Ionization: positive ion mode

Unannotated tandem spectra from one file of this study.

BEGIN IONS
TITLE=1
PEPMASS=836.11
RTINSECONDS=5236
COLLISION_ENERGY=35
380.04 13
596.68 9
606.11 9
653.74 13
658.35 8
662.36 8
710.83 7
714.82 8
719.28 7
758.57 26
759.59 32
760.40 16
765.75 100
816.48 11
817.56 9
818.20 11
820.55 16
822.50 75
END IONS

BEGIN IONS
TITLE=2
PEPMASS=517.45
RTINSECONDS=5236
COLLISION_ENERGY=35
177.01 33
199.14 36
221.09 54
229.63 33
243.32 39
290.75 29
300.21 36
314.53 31
443.32 45
446.11 36
457.06 73
473.92 46
499.15 48
500.37 100
503.07 57
506.43 52
508.12 59
517.65 64
END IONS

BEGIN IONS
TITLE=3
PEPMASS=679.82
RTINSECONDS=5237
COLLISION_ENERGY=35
371.00 7
470.39 10
546.39 8
569.20 8
590.42 9
602.69 10
606.14 8
611.74 9
612.62 9
613.65 11
661.20 41
662.67 38
664.21 35
665.48 39
667.08 100
668.52 26
669.68 10
670.39 16
END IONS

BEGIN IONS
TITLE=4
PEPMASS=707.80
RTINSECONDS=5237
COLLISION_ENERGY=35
460.34 23
543.92 18
562.57 18
575.47 100
576.47 22
623.58 18
624.58 17
629.83 17
631.21 18
646.44 26
663.38 30
688.46 27
689.28 24
690.38 53
692.28 20
695.09 21
696.20 20
698.44 57
END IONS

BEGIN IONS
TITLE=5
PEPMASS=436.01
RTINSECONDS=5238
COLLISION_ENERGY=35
291.41 30
316.14 21
331.90 28
345.75 54
347.04 39
363.75 23
372.11 21
377.01 27
378.19 21
390.17 23
391.57 25
393.10 27
417.62 20
418.31 100
419.37 24
422.38 36
427.37 54
435.91 38
END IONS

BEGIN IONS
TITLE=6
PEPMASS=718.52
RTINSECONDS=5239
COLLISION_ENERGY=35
345.41 11
445.94 10
460.37 36
461.48 10
499.39 11
575.51 100
576.37 25
577.60 17
586.40 11
596.50 16
623.55 33
651.61 13
652.30 8
655.02 16
655.69 8
661.00 7
672.41 6
684.83 7
END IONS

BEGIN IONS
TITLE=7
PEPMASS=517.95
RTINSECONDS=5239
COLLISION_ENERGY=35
256.04 20
310.36 16
314.77 28
344.38 16
410.05 37
429.18 17
454.00 76
457.08 59
458.06 21
460.67 30
473.22 17
474.09 16
476.83 27
499.30 33
500.01 100
501.01 49
502.46 51
503.29 24
END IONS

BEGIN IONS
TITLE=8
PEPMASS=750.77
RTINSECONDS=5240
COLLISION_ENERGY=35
499.57 45
575.38 60
596.42 47
613.22 38
677.81 76
685.80 76
688.69 43
689.91 39
690.53 55
708.44 100
732.15 68
732.94 41
734.28 44
735.46 51
736.11 69
737.28 44
738.42 58
740.09 72
END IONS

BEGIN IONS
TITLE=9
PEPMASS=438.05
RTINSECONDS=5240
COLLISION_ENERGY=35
237.64 2
302.39 2
318.14 3
361.33 15
366.00 5
367.03 3
368.39 2
370.19 12
370.82 6
374.18 3
377.99 4
380.02 2
382.10 2
393.40 2
395.26 2
420.35 20
429.51 100
437.90 3
END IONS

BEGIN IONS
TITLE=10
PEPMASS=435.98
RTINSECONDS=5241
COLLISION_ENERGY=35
309.23 15
331.85 20
345.80 34
347.93 17
358.27 14
363.09 32
363.82 23
371.98 15
376.11 15
379.13 17
380.25 29
391.34 19
392.31 25
395.40 16
418.03 100
420.82 13
427.22 47
435.77 25
END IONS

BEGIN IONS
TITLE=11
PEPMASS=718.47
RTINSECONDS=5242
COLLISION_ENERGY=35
345.34 13
446.02 12
460.45 39
461.40 8
484.63 12
499.54 9
575.39 100
576.52 30
577.40 13
578.17 21
586.47 9
596.44 17
623.47 36
652.09 10
655.07 15
655.71 9
661.03 9
684.78 11
END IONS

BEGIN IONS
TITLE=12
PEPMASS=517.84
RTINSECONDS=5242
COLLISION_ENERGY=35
221.20 22
315.03 13
329.61 15
358.86 14
410.23 21
454.01 92
457.22 45
458.32 16
472.10 62
474.14 20
497.63 15
499.48 30
500.14 100
502.18 15
503.22 24
506.04 23
506.72 19
509.26 17
END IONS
